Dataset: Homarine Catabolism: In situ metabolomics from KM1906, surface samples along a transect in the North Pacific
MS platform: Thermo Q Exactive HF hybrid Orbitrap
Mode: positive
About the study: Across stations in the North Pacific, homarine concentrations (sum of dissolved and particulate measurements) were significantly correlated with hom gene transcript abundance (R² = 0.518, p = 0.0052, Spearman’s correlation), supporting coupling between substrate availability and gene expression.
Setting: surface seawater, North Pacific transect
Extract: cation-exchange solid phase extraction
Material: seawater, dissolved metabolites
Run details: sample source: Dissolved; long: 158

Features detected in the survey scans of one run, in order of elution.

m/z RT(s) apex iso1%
167.082 289 1.9e4 -
236.916 289 1.8e4 -
157.170 289 1.7e4 -
152.128 289 1.6e4 -
354.940 289 1.6e4 -
258.170 290 3.0e4 -
212.165 290 2.0e4 -
162.985 290 1.6e4 -
140.959 290 1.6e4 -
141.114 291 6.8e4 -
203.045 291 2.6e4 -
425.267 291 2.0e4 -
356.881 291 1.8e4 -
322.910 291 1.8e4 -
84.058 292 3.4e4 -
227.201 292 2.4e4 -
111.081 292 2.1e4 -
300.885 292 1.8e4 -
330.264 292 1.7e4 -
360.181 293 2.8e4 -
141.114 294 6.4e4 -
141.047 294 5.6e4 -
104.108 294 1.8e4 -
251.223 294 1.7e4 -
334.945 294 1.7e4 -
357.099 295 2.5e4 -
226.211 295 1.5e4 -
111.067 296 3.4e4 -
126.066 296 2.4e4 -
121.051 296 1.8e4 -
275.278 296 1.7e4 -
113.060 296 1.6e4 -
120.081 296 1.6e4 -
432.239 296 1.6e4 -
120.056 297 4.4e4 -
96.056 297 4.3e4 -
110.072 297 4.2e4 -
137.057 297 2.8e4 -
165.139 297 2.1e4 -
70.041 297 2.1e4 -
91.051 297 2.0e4 -
73.040 297 1.5e4 -
112.087 298 3.6e4 -
97.051 298 3.0e4 -
399.892 298 2.2e4 -
113.046 298 2.0e4 -
181.015 298 2.0e4 -
208.935 298 1.6e4 -
159.022 298 1.5e4 -
273.976 299 2.2e4 -
168.123 299 1.6e4 -
136.112 300 2.1e4 -
172.884 300 1.9e4 -
150.128 300 1.5e4 -
139.112 301 1.7e4 -
100.040 302 3.2e4 -
117.103 302 2.2e4 -
106.066 302 2.1e4 -
382.130 302 1.5e4 -
123.056 302 2.4e4 -
339.921 302 1.8e4 -
219.048 302 1.7e4 -
182.118 302 1.6e4 -
264.160 303 1.9e4 -
438.380 304 2.3e4 -
302.306 304 2.0e4 -
180.102 304 1.9e4 -
199.049 304 1.7e4 -
316.285 304 1.7e4 -
198.149 304 1.6e4 -
196.957 305 9.1e4 -
242.945 305 3.4e4 -
156.102 305 2.7e4 -
105.070 305 1.8e4 -
208.919 305 1.8e4 -
262.238 305 1.7e4 -
119.086 305 1.6e4 -
209.013 306 1.7e4 -
128.144 306 1.6e4 -
166.087 306 1.6e4 -
193.134 308 2.3e4 -
143.107 308 1.6e4 -
354.940 309 1.5e4 -
136.051 310 8.7e4 -
182.081 310 1.7e4 -
239.081 310 1.5e4 -
300.998 311 5.9e4 -
174.113 311 4.1e4 -
106.053 311 3.3e4 -
239.096 311 2.4e4 -
358.234 311 1.9e4 -
67.030 311 1.9e4 -
344.300 311 1.7e4 -
226.108 311 1.6e4 -
104.037 311 1.6e4 -
533.281 311 1.5e4 -
154.119 312 5.3e4 -
200.128 312 3.5e4 -
450.185 312 2.2e4 -
126.075 312 1.8e4 -
378.906 312 1.6e4 -
131.043 313 5.3e4 -
404.033 313 3.6e4 -
95.019 313 1.9e4 -
246.243 313 1.7e4 -
91.030 314 7.0e4 -
285.201 314 5.1e4 -
262.172 314 2.2e4 -
482.406 314 2.0e4 -
293.896 314 1.8e4 -
98.090 315 2.1e4 -
84.081 315 2.1e4 -
132.066 315 1.8e4 -
663.455 315 1.5e4 -
199.054 315 1.7e4 -
123.941 316 3.1e4 -
117.066 316 3.0e4 -
105.034 316 2.4e4 -
189.149 316 1.8e4 -
173.128 316 1.6e4 -
148.994 317 5.7e4 -
216.021 317 4.7e4 -
191.111 317 3.5e4 -
343.154 317 2.4e4 -
156.991 317 2.0e4 -
234.134 317 2.0e4 -
552.872 318 2.5e4 -
140.011 318 2.4e4 -
273.254 318 2.0e4 -
157.097 318 1.9e4 -
681.484 318 1.8e4 -
602.083 318 1.8e4 -
492.324 319 6.5e4 44
240.143 319 6.4e4 -
362.900 319 3.0e4 -
371.327 319 2.3e4 -
489.011 319 2.2e4 -
159.031 319 1.9e4 -
284.295 319 1.8e4 -
409.052 319 1.8e4 -
141.984 319 1.8e4 -
230.045 319 1.7e4 -
359.966 319 1.6e4 -
381.385 319 1.6e4 -
192.945 320 9.0e4 -
257.153 320 6.8e4 -
312.230 320 3.2e4 -
332.186 320 2.9e4 -
145.040 320 2.5e4 -
475.298 320 2.3e4 -
152.128 320 2.1e4 -
197.097 320 2.0e4 -
278.202 320 1.8e4 -
517.106 320 1.8e4 -
394.353 320 1.7e4 -
399.109 321 4.1e4 -
198.128 321 2.8e4 -
485.866 321 2.3e4 -
709.516 321 2.1e4 -
209.013 321 2.0e4 -
297.041 321 1.9e4 -
356.280 321 1.8e4 -
98.091 322 7.1e4 -
456.884 322 2.9e4 -
198.185 322 2.5e4 -
208.935 322 2.2e4 -
157.170 322 2.2e4 -
428.276 322 2.1e4 -
210.113 322 2.1e4 -
193.095 322 2.1e4 -
306.182 322 2.0e4 -
144.087 322 1.9e4 -
183.149 323 2.9e4 -
199.049 323 2.7e4 -
268.155 323 2.0e4 -
108.045 323 1.5e4 -
277.922 324 6.9e4 -
208.128 324 5.7e4 -
304.248 324 2.9e4 -
388.212 324 2.8e4 -
84.058 324 2.8e4 -
314.147 324 2.7e4 -
251.223 324 2.5e4 -
137.108 324 2.5e4 -
311.149 324 1.8e4 -
336.326 325 5.4e4 -
178.123 325 2.4e4 -
218.212 325 2.6e4 -
165.139 326 2.2e4 -
420.333 328 4.5e4 -
313.176 328 2.8e4 -
169.122 328 2.2e4 -
319.055 329 7.4e4 -
229.073 329 3.6e4 -
251.985 329 2.7e4 -
147.081 329 2.3e4 -
140.143 329 2.1e4 -
228.232 330 4.0e4 -
129.103 330 2.5e4 -
116.053 330 2.4e4 -
